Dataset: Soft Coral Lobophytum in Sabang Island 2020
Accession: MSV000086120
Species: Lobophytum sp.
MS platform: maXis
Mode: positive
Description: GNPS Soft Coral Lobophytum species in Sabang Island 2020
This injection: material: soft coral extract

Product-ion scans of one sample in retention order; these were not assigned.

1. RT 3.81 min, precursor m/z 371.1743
188.0235 | 10.3
227.0876 | 3.1
311.1501 | 8.2
325.1303 | 100.0
326.1338 | 16.8
339.1470 | 24.2
340.1501 | 3.4
355.1789 | 21.6
371.1740 | 3.9

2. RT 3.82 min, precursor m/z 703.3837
325.1305 | 57.5
326.1339 | 11.2
353.1631 | 11.0
355.1790 | 95.9
356.1827 | 20.5
357.1938 | 12.0
371.1745 | 93.2
372.1780 | 21.6
373.1901 | 100.0
374.1939 | 17.3

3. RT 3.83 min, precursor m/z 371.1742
188.0232 | 11.3
311.1504 | 8.5
325.1296 | 100.0
326.1335 | 13.8
339.1465 | 23.9
340.1494 | 4.8
353.1626 | 4.7
355.1783 | 59.2
356.1841 | 7.0
371.1739 | 9.1

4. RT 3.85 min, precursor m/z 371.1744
188.0231 | 8.0
311.1491 | 8.9
325.1305 | 100.0
326.1331 | 12.6
339.1468 | 23.2
340.1508 | 3.5
353.1638 | 3.3
355.1777 | 23.5
371.1745 | 12.0

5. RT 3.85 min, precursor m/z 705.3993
325.1300 | 48.4
326.1331 | 9.3
353.1631 | 17.9
355.1786 | 38.4
357.1944 | 24.4
359.2098 | 17.2
371.1743 | 100.0
372.1777 | 22.0
373.1894 | 27.5
387.2065 | 8.8

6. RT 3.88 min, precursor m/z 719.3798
188.0235 | 3.8
311.1502 | 9.2
325.1304 | 47.3
326.1339 | 9.3
339.1468 | 4.9
353.1633 | 22.7
354.1678 | 6.6
371.1747 | 100.0
372.1782 | 24.3
373.1856 | 5.8

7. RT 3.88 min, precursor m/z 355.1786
105.0392 | 12.1
119.0568 | 9.8
131.0582 | 10.2
145.0752 | 9.9
157.0755 | 10.5
163.0507 | 13.2
177.0666 | 15.0
314.2023 | 12.2
353.1610 | 12.4
355.1789 | 100.0

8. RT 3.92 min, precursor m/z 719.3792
311.1506 | 10.2
325.1308 | 50.4
326.1343 | 9.5
353.1625 | 23.7
354.1685 | 10.0
355.1782 | 11.7
357.1949 | 7.7
371.1746 | 100.0
372.1782 | 20.4
373.1900 | 35.1

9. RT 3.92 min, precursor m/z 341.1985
105.0387 | 5.5
133.0739 | 7.4
143.0591 | 5.2
145.0742 | 5.1
149.0715 | 3.9
156.0128 | 5.3
157.0770 | 5.2
159.0939 | 5.3
339.1852 | 35.0
341.1986 | 100.0

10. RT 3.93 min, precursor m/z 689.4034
325.1308 | 24.8
341.1986 | 25.6
353.1635 | 17.9
355.1786 | 100.0
356.1821 | 22.6
357.1947 | 74.5
358.1977 | 15.4
359.2100 | 33.3
371.1744 | 45.8
373.1894 | 21.3

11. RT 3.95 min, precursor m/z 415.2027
161.0744 | 10.9
337.1673 | 9.9
353.1628 | 71.8
354.1680 | 23.1
355.1772 | 98.8
356.1824 | 29.1
357.1903 | 10.1
371.1454 | 22.9
413.1884 | 51.8
415.2032 | 100.0

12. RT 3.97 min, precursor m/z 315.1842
105.0394 | 65.3
107.0550 | 61.2
119.0566 | 64.3
131.0579 | 51.8
133.0744 | 59.7
135.0538 | 50.3
145.0751 | 65.8
157.0767 | 48.8
161.0728 | 49.1
163.0519 | 100.0

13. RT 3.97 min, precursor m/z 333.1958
105.0391 | 100.0
107.0549 | 82.9
119.0566 | 91.2
131.0583 | 78.1
133.0741 | 94.6
135.0538 | 77.7
145.0757 | 89.2
159.0931 | 70.1
163.0514 | 90.3
171.0936 | 77.5

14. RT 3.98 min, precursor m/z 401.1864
311.1506 | 15.8
325.1311 | 100.0
326.1341 | 17.5
339.1463 | 22.2
339.1831 | 16.0
341.1978 | 10.9
371.1767 | 8.8
385.1878 | 7.8
399.2095 | 21.1
401.1876 | 26.3

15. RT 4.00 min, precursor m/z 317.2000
105.0388 | 88.1
107.0551 | 73.7
119.0568 | 100.0
131.0584 | 88.1
133.0745 | 81.0
145.0755 | 84.7
147.0916 | 68.3
157.0769 | 85.8
159.0933 | 83.2
171.0942 | 68.4

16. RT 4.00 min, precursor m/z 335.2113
93.0367 | 79.1
105.0390 | 83.1
107.0548 | 88.4
119.0567 | 93.6
131.0578 | 68.8
133.0738 | 99.9
145.0758 | 100.0
147.0919 | 73.2
157.0769 | 63.1
159.0926 | 71.9

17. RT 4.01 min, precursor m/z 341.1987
81.0341 | 4.9
105.0382 | 9.6
119.0563 | 5.5
121.0737 | 6.3
131.0579 | 6.9
147.0939 | 8.0
157.0771 | 5.0
159.0925 | 5.1
339.1821 | 36.8
341.1981 | 100.0

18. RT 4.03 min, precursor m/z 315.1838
105.0386 | 93.2
107.0554 | 81.0
119.0556 | 88.6
131.0584 | 68.9
133.0741 | 97.7
145.0751 | 83.9
147.0556 | 75.6
157.0767 | 78.6
163.0517 | 100.0
171.0943 | 75.7

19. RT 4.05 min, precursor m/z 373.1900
105.0390 | 4.4
107.0549 | 4.3
143.0592 | 4.9
145.0755 | 4.6
157.0771 | 3.9
171.0946 | 4.7
327.1455 | 9.4
355.1774 | 11.5
371.1739 | 8.2
373.1900 | 100.0

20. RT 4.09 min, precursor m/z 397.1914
105.0381 | 29.1
107.0543 | 27.7
119.0555 | 40.6
143.0596 | 29.5
157.0770 | 31.2
337.1667 | 57.5
339.1818 | 100.0
355.1779 | 34.9
357.1906 | 27.7
397.1913 | 50.1

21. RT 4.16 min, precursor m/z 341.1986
105.0384 | 8.5
107.0540 | 8.9
121.0733 | 10.0
131.0591 | 8.5
145.0738 | 12.8
149.0708 | 22.0
175.0891 | 12.0
215.1252 | 8.6
339.1823 | 21.1
341.1979 | 100.0

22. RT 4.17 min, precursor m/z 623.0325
393.9634 | 15.5
413.9697 | 13.0
415.9650 | 13.1
455.9842 | 14.7
475.9893 | 18.1
477.9853 | 32.7
540.0047 | 78.8
541.0092 | 8.9
558.0158 | 28.2
623.0324 | 100.0

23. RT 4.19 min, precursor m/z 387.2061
119.0566 | 14.0
133.0752 | 10.8
171.0923 | 16.7
339.1803 | 11.0
355.1804 | 22.1
357.1971 | 10.9
371.1703 | 13.5
385.1882 | 90.7
385.2216 | 35.6
387.2056 | 100.0

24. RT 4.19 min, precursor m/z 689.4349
341.1987 | 100.0
342.2018 | 18.8
343.2120 | 6.3
355.1794 | 20.3
357.1945 | 23.9
359.2102 | 12.8
371.1767 | 10.5
371.2100 | 26.9
372.2154 | 6.3
373.1888 | 13.0

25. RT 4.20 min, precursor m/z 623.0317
393.9635 | 16.8
413.9708 | 10.0
415.9646 | 9.8
455.9841 | 15.4
475.9895 | 17.8
477.9843 | 31.6
540.0037 | 80.5
541.0056 | 8.6
558.0154 | 26.0
623.0313 | 100.0

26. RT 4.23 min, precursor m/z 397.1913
105.0397 | 40.8
119.0553 | 52.8
131.0581 | 40.6
145.0766 | 43.1
147.0927 | 62.5
171.0929 | 43.4
337.1676 | 86.9
339.1821 | 45.4
355.1758 | 50.9
397.1894 | 100.0

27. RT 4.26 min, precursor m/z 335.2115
105.0384 | 77.6
107.0553 | 88.8
119.0563 | 95.2
131.0580 | 80.4
133.0739 | 80.8
145.0760 | 100.0
147.0917 | 74.2
157.0768 | 82.1
159.0929 | 74.4
283.1900 | 79.2

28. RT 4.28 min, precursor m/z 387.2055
119.0564 | 4.0
145.0748 | 4.5
157.0763 | 4.1
163.0482 | 3.9
299.1489 | 9.1
300.1510 | 4.0
313.1659 | 13.7
357.1930 | 3.9
385.1927 | 24.3
387.2065 | 100.0

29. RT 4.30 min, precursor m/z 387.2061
131.0590 | 4.7
145.0777 | 6.3
163.0501 | 4.7
313.1658 | 8.5
325.1724 | 6.8
353.1692 | 6.5
357.1963 | 6.2
369.1906 | 5.1
385.1896 | 37.7
387.2073 | 100.0

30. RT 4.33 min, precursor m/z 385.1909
121.0733 | 14.4
145.0745 | 17.9
157.0774 | 17.7
161.1083 | 15.1
343.1774 | 15.2
353.1641 | 13.8
357.1985 | 13.8
383.1754 | 16.2
383.2093 | 18.3
385.1918 | 100.0

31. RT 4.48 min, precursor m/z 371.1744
163.0506 | 12.2
186.0439 | 89.3
187.0487 | 11.8
199.0532 | 100.0
213.0703 | 48.0
283.1158 | 56.6
299.1513 | 10.2
339.1457 | 16.2
353.1683 | 9.5
369.1969 | 23.1

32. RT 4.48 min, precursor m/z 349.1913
91.0209 | 65.9
105.0390 | 96.7
119.0571 | 97.4
131.0584 | 68.3
133.0741 | 96.0
135.0529 | 100.0
143.0594 | 83.4
147.0545 | 83.5
149.0707 | 70.8
161.0724 | 89.2

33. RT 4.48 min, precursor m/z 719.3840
186.0444 | 30.6
283.1161 | 23.0
339.1849 | 31.2
355.1778 | 50.1
357.1939 | 38.4
359.2096 | 30.9
369.1952 | 28.2
371.1743 | 96.0
371.2105 | 100.0
385.1917 | 87.0

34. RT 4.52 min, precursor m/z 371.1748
145.0758 | 14.1
199.0499 | 14.5
268.2500 | 19.1
283.1143 | 21.3
299.1484 | 59.6
327.1473 | 14.4
355.1797 | 100.0
356.1833 | 17.1
369.1920 | 32.5
371.1753 | 37.3

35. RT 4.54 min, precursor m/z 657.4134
338.1903 | 4.5
339.1835 | 24.3
340.1865 | 5.4
341.1997 | 100.0
342.2025 | 36.4
343.2068 | 3.9
359.2102 | 4.1

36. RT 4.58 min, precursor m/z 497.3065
109.0345 | 88.3
188.0750 | 41.7
197.0803 | 28.4
287.1193 | 28.9
305.1302 | 100.0
338.1912 | 58.8
338.6931 | 21.9
357.1647 | 67.1
375.1754 | 41.4
393.1892 | 17.3

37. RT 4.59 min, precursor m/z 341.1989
107.0562 | 1.7
109.0338 | 3.3
119.0571 | 2.4
121.0717 | 1.4
131.0579 | 1.8
143.0588 | 1.7
145.0754 | 1.5
157.0774 | 1.6
339.1836 | 41.4
341.1985 | 100.0

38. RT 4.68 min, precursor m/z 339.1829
91.0213 | 3.9
105.0403 | 3.0
109.0330 | 4.0
117.0403 | 3.7
119.0558 | 4.4
131.0591 | 4.1
133.0750 | 2.9
157.0743 | 2.8
337.1676 | 4.6
339.1832 | 100.0

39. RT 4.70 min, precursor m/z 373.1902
93.0368 | 2.6
105.0395 | 2.4
107.0540 | 3.4
119.0559 | 2.2
157.0780 | 2.4
177.0689 | 4.6
339.1823 | 2.5
371.2111 | 73.6
373.1909 | 100.0

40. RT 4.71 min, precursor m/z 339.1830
95.0163 | 5.8
119.0567 | 5.7
133.0743 | 5.7
143.0582 | 5.7
145.0738 | 7.4
171.0946 | 6.3
173.1109 | 5.9
187.1262 | 5.7
197.1134 | 5.7
339.1835 | 100.0

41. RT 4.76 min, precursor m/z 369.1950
105.0382 | 0.7
145.0745 | 0.6
149.0709 | 0.6
337.1688 | 0.9
339.1836 | 0.5
341.1619 | 1.6
369.1947 | 100.0

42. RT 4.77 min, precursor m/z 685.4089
339.1830 | 4.2
341.1984 | 11.4
369.1953 | 100.0
370.1988 | 22.7
371.2077 | 7.6

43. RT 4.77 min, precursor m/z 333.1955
105.0391 | 77.2
107.0538 | 91.7
119.0566 | 75.1
133.0732 | 78.2
145.0752 | 90.0
149.0719 | 81.1
157.0766 | 75.2
165.0673 | 100.0
171.0943 | 82.9
177.0688 | 72.3

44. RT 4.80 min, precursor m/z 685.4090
339.1827 | 6.6
341.1988 | 27.1
342.2017 | 5.1
343.2134 | 3.4
369.1952 | 100.0
370.1983 | 22.6
371.2093 | 8.9

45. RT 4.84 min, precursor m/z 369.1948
165.0671 | 0.5
337.1660 | 2.3
339.1835 | 0.8
369.1950 | 100.0

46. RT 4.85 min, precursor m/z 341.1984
107.0549 | 2.6
119.0563 | 2.6
133.0726 | 2.9
145.0752 | 3.9
157.0773 | 3.1
171.0948 | 2.8
183.0947 | 2.6
283.1909 | 2.5
339.1826 | 11.0
341.1987 | 100.0

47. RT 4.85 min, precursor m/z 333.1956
105.0390 | 100.0
107.0554 | 69.7
119.0570 | 83.8
131.0588 | 84.4
133.0739 | 73.8
135.0535 | 72.9
145.0766 | 91.0
149.0704 | 88.4
159.0934 | 78.3
161.0726 | 92.4

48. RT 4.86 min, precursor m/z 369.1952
337.1682 | 3.2
338.1687 | 0.6
339.1808 | 0.6
369.1951 | 100.0

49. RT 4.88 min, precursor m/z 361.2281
109.0343 | 100.0
119.0557 | 11.9
121.0726 | 9.4
133.0745 | 10.2
145.0749 | 13.6
147.0908 | 9.7
151.0511 | 15.1
159.0936 | 12.0
175.0889 | 12.9
183.0959 | 9.8

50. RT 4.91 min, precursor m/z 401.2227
119.0567 | 5.1
145.0780 | 5.4
157.0779 | 5.7
159.0907 | 4.2
339.1878 | 10.3
340.1898 | 5.0
341.2023 | 33.6
342.2000 | 7.8
399.2072 | 100.0
401.2220 | 50.2

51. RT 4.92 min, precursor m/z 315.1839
105.0390 | 100.0
107.0544 | 74.9
119.0565 | 94.8
133.0737 | 88.1
145.0755 | 89.7
159.0926 | 67.9
161.0722 | 73.7
163.0514 | 97.6
171.0939 | 74.2
177.0695 | 69.2

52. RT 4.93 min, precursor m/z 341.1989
105.0386 | 5.2
119.0576 | 5.6
131.0577 | 6.3
133.0748 | 5.9
135.0537 | 6.0
145.0753 | 9.8
157.0780 | 4.9
159.0934 | 6.1
339.1842 | 36.5
341.1982 | 100.0

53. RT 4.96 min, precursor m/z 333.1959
105.0396 | 100.0
107.0550 | 99.3
119.0562 | 94.9
121.0726 | 83.7
131.0587 | 86.5
143.0594 | 84.0
145.0758 | 88.8
147.0550 | 79.5
149.0710 | 79.2
159.0929 | 83.6

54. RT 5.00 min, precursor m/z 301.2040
105.0391 | 84.2
107.0545 | 63.2
119.0564 | 71.9
121.0731 | 61.3
133.0740 | 68.8
143.0596 | 70.6
145.0758 | 100.0
157.0772 | 80.8
159.0935 | 83.1
175.0891 | 75.6

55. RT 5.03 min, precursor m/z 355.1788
95.0546 | 3.2
105.0382 | 2.3
133.0733 | 4.0
151.0502 | 2.3
159.0915 | 3.3
171.0945 | 3.4
175.0859 | 2.2
177.0652 | 2.5
199.0905 | 2.6
355.1787 | 100.0

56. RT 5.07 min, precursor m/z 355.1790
93.0374 | 12.8
105.0393 | 12.7
107.0553 | 14.8
119.0561 | 19.3
143.0586 | 14.6
145.0757 | 14.1
149.0715 | 13.4
161.0729 | 14.2
175.0892 | 16.0
355.1786 | 100.0

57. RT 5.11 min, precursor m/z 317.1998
105.0389 | 98.3
107.0547 | 82.4
119.0566 | 92.6
131.0588 | 74.7
133.0744 | 74.7
135.0533 | 97.9
145.0755 | 100.0
159.0929 | 75.6
163.0522 | 87.8
175.0894 | 80.1

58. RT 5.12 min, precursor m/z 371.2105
84.9939 | 1.4
93.0362 | 1.1
109.0355 | 1.2
135.0538 | 1.6
155.0618 | 1.2
157.0771 | 1.6
201.0693 | 1.3
353.1993 | 1.3
369.1953 | 25.4
371.2109 | 100.0

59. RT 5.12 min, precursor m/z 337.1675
105.0390 | 3.7
107.0551 | 4.5
133.0751 | 3.0
135.0516 | 4.3
145.0403 | 3.0
145.0759 | 3.4
149.0716 | 2.7
175.0904 | 3.7
187.0914 | 2.6
337.1672 | 100.0

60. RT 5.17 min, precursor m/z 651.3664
337.1675 | 100.0
338.1719 | 17.2
339.1827 | 35.2
340.1871 | 4.6
341.1990 | 55.7
342.2033 | 4.0

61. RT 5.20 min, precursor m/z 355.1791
105.0386 | 2.7
119.0568 | 1.8
121.0712 | 1.7
146.0093 | 3.6
157.0770 | 2.4
159.0914 | 2.1
161.0727 | 1.8
213.0719 | 2.1
298.1435 | 3.6
355.1787 | 100.0

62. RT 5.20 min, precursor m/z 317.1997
105.0387 | 85.4
107.0546 | 72.4
119.0565 | 98.2
131.0581 | 76.0
133.0742 | 95.7
135.0532 | 78.7
143.0591 | 70.4
145.0752 | 100.0
157.0773 | 69.8
163.0517 | 70.4

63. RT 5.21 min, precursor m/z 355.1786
105.0403 | 2.5
107.0548 | 2.2
135.0524 | 1.9
145.0747 | 2.3
146.0063 | 2.4
147.0161 | 2.0
159.0922 | 2.2
175.0902 | 2.0
298.1391 | 2.3
355.1783 | 100.0

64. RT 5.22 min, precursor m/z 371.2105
93.0374 | 2.9
145.0746 | 3.0
147.0920 | 2.8
149.0713 | 2.7
159.0940 | 3.4
172.0272 | 9.4
197.1109 | 2.9
339.1821 | 13.9
369.1959 | 34.8
371.2110 | 100.0

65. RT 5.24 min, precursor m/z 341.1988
105.0401 | 3.1
119.0574 | 2.4
123.0526 | 2.2
143.0596 | 2.1
145.0753 | 3.7
147.0907 | 2.1
159.0928 | 2.7
185.1098 | 2.7
339.1826 | 21.3
341.1984 | 100.0

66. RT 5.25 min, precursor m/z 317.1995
105.0386 | 80.0
107.0548 | 71.8
119.0564 | 100.0
131.0579 | 64.5
133.0736 | 93.6
143.0596 | 72.9
145.0751 | 80.1
157.0770 | 64.0
159.0929 | 70.5
175.0900 | 61.1

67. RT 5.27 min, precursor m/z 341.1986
91.0195 | 2.7
105.0405 | 3.6
119.0558 | 2.9
145.0759 | 3.1
157.0748 | 2.8
159.0929 | 4.4
171.0952 | 2.7
187.1264 | 3.5
339.1837 | 51.1
341.1988 | 100.0

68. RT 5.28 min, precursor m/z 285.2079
93.0367 | 52.5
105.0388 | 100.0
107.0550 | 71.8
119.0563 | 90.2
121.0722 | 69.1
133.0739 | 63.1
145.0753 | 77.6
147.0917 | 49.8
157.0771 | 62.0
159.0925 | 57.5

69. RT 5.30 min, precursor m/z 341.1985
131.0609 | 1.2
133.0752 | 1.5
143.0565 | 1.3
145.0760 | 1.2
147.0910 | 1.8
149.0703 | 1.8
159.0934 | 1.7
283.1945 | 1.3
339.1826 | 11.0
341.1987 | 100.0

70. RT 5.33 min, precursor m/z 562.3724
104.0758 | 62.3
105.0790 | 2.8
132.0747 | 21.7
133.0775 | 2.7
178.0854 | 5.9
252.1294 | 2.1
562.3727 | 100.0

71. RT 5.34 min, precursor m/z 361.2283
105.0384 | 57.0
107.0545 | 66.6
119.0562 | 80.1
133.0735 | 67.3
145.0758 | 100.0
147.0907 | 66.7
149.0704 | 56.6
157.0772 | 78.4
159.0930 | 68.7
171.0940 | 56.5

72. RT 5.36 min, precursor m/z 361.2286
93.0374 | 46.7
105.0390 | 80.2
107.0550 | 46.5
119.0564 | 70.0
131.0581 | 57.7
133.0736 | 64.3
143.0596 | 55.2
145.0757 | 100.0
157.0770 | 69.5
159.0929 | 60.5

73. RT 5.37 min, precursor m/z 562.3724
104.0759 | 50.8
105.0798 | 2.6
132.0745 | 24.1
133.0739 | 3.6
178.0841 | 8.4
209.0854 | 3.4
357.1638 | 3.0
399.1825 | 3.3
559.3351 | 2.3
562.3717 | 100.0

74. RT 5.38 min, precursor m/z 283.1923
107.0546 | 68.2
119.0569 | 78.9
133.0733 | 64.1
145.0755 | 96.4
157.0766 | 80.5
159.0942 | 76.9
169.0773 | 72.5
183.0954 | 100.0
225.1459 | 81.1
283.1908 | 69.4

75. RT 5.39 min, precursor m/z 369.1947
131.0580 | 8.3
133.0743 | 7.3
135.0540 | 7.4
149.0352 | 5.5
173.1115 | 6.5
181.1012 | 27.4
188.0738 | 8.9
299.1515 | 10.6
367.1760 | 6.8
369.1945 | 100.0

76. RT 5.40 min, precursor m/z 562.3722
104.0760 | 53.5
105.0790 | 3.5
132.0746 | 17.6
562.3723 | 100.0

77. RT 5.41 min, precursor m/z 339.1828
93.0368 | 15.5
95.0543 | 14.2
107.0546 | 13.3
119.0567 | 18.4
143.0583 | 13.8
149.0682 | 13.3
159.0936 | 12.9
187.1260 | 12.9
337.1679 | 69.8
339.1821 | 100.0

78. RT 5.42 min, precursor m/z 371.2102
93.0368 | 3.8
105.0395 | 4.8
107.0552 | 4.3
109.0351 | 4.1
271.1146 | 14.6
299.1423 | 4.5
311.1648 | 3.4
327.1823 | 4.7
369.1932 | 46.9
371.2112 | 100.0

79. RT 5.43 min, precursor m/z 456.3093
81.0350 | 7.0
95.0531 | 6.6
123.0886 | 12.6
168.0459 | 32.5
196.1494 | 23.7
208.1511 | 19.3
264.2176 | 17.2
276.2193 | 7.7
332.2842 | 100.0
333.2879 | 24.4

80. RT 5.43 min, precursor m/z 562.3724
104.0760 | 62.3
105.0795 | 4.3
132.0751 | 22.7
133.0779 | 2.1
562.3721 | 100.0

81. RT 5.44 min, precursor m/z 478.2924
136.0472 | 4.1
146.9820 | 9.9
150.0632 | 4.1
218.1342 | 12.6
354.2679 | 71.2
355.2696 | 20.8
403.2441 | 29.3
404.2504 | 17.1
416.2507 | 7.0
478.2925 | 100.0

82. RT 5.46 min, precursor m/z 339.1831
95.0533 | 2.9
105.0381 | 1.9
107.0553 | 1.9
119.0558 | 1.8
121.0714 | 1.5
133.0733 | 1.4
145.0753 | 2.0
157.0765 | 2.5
337.1661 | 13.3
339.1829 | 100.0

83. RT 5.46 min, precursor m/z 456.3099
81.0352 | 8.8
123.0879 | 10.3
150.0339 | 9.2
168.0448 | 36.8
196.1493 | 18.2
208.1501 | 18.3
264.2159 | 14.8
332.2847 | 100.0
333.2888 | 22.8
454.2834 | 11.3

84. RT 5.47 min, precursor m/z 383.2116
161.0724 | 4.2
321.1709 | 24.8
322.1744 | 4.7
323.1863 | 11.7
339.1826 | 6.2
381.1955 | 100.0
383.2097 | 28.8

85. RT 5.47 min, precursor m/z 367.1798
95.0534 | 24.9
121.0358 | 27.9
121.0702 | 32.6
133.0756 | 26.7
135.0883 | 27.9
145.0762 | 25.1
159.0914 | 27.9
161.0735 | 25.7
365.2600 | 44.5
367.1824 | 100.0

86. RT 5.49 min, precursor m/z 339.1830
133.0756 | 3.0
143.0604 | 1.6
147.0894 | 1.4
149.0705 | 1.8
155.0636 | 2.0
180.0779 | 1.5
181.0613 | 1.4
294.2669 | 1.6
337.1655 | 3.2
339.1828 | 100.0

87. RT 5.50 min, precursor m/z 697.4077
321.1735 | 3.8
323.1873 | 4.0
339.1841 | 9.1
381.1961 | 100.0
382.1988 | 25.6
383.2108 | 30.2
384.2144 | 5.8
385.2285 | 6.6

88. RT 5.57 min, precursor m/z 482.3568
86.0625 | 12.8
104.0758 | 100.0
105.0793 | 6.4
124.9716 | 26.2
166.0399 | 4.0
184.0520 | 85.6
185.0559 | 5.3
189.0827 | 6.3
359.1802 | 6.1
482.3567 | 51.7

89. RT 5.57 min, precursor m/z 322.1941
107.0546 | 4.0
119.0564 | 4.5
133.0742 | 3.8
145.0757 | 4.4
154.0402 | 5.6
171.0706 | 30.1
180.0768 | 72.5
189.0829 | 100.0
198.0895 | 4.9
322.1947 | 23.6

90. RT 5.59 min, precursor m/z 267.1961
155.0610 | 29.6
157.0769 | 32.6
159.0927 | 31.4
169.0782 | 73.4
171.0941 | 27.4
183.0953 | 60.2
197.1123 | 64.1
211.1295 | 90.4
225.1463 | 44.2
267.1967 | 100.0

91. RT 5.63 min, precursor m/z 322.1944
107.0547 | 4.6
133.0744 | 4.7
145.0758 | 5.2
154.0410 | 5.5
159.0928 | 6.2
171.0709 | 22.3
180.0769 | 63.1
189.0829 | 100.0
198.0892 | 6.1
322.1945 | 14.6

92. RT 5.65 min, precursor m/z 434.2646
130.0026 | 4.9
152.0433 | 4.8
166.0609 | 17.3
234.1300 | 19.8
235.1349 | 4.0
302.1961 | 7.2
370.2632 | 43.1
371.2675 | 9.3
419.2405 | 3.5
434.2643 | 100.0

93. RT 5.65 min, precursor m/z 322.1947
105.0391 | 5.2
119.0567 | 6.0
121.0726 | 5.5
145.0754 | 5.6
154.0409 | 6.4
171.0712 | 24.1
180.0773 | 53.3
189.0829 | 100.0
198.0901 | 5.7
322.1952 | 16.7

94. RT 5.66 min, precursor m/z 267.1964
145.0755 | 47.5
157.0773 | 41.2
159.0928 | 37.6
169.0791 | 83.7
171.0945 | 50.7
183.0953 | 70.4
197.1127 | 74.8
211.1293 | 91.5
225.1463 | 42.5
267.1959 | 100.0

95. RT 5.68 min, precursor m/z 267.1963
145.0742 | 40.8
157.0780 | 34.1
159.0935 | 43.1
169.0788 | 79.1
171.0937 | 42.1
183.0948 | 71.2
197.1130 | 66.3
211.1288 | 78.3
225.1459 | 66.4
267.1969 | 100.0

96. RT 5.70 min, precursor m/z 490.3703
104.0759 | 58.6
105.0793 | 2.7
132.0747 | 19.1
490.3703 | 100.0

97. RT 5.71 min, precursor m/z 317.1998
105.0387 | 62.8
107.0540 | 59.9
119.0575 | 100.0
131.0581 | 70.5
133.0737 | 81.7
145.0753 | 66.0
147.0910 | 63.6
149.0701 | 59.3
159.0932 | 81.3
161.0715 | 82.1

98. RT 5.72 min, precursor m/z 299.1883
105.0391 | 79.3
107.0549 | 60.7
109.0340 | 52.4
119.0566 | 61.1
133.0737 | 82.4
145.0758 | 100.0
147.0910 | 74.1
157.0774 | 48.9
159.0930 | 47.0
175.0889 | 84.9

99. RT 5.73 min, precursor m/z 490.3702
104.0758 | 76.9
105.0793 | 5.2
132.0749 | 22.4
313.2608 | 2.6
490.3700 | 100.0

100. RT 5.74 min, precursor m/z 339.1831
91.0208 | 15.9
93.0359 | 12.3
105.0397 | 15.2
123.0884 | 9.3
131.0591 | 11.0
145.0738 | 11.4
147.0916 | 9.6
159.0940 | 15.2
175.0907 | 10.7
339.1823 | 100.0
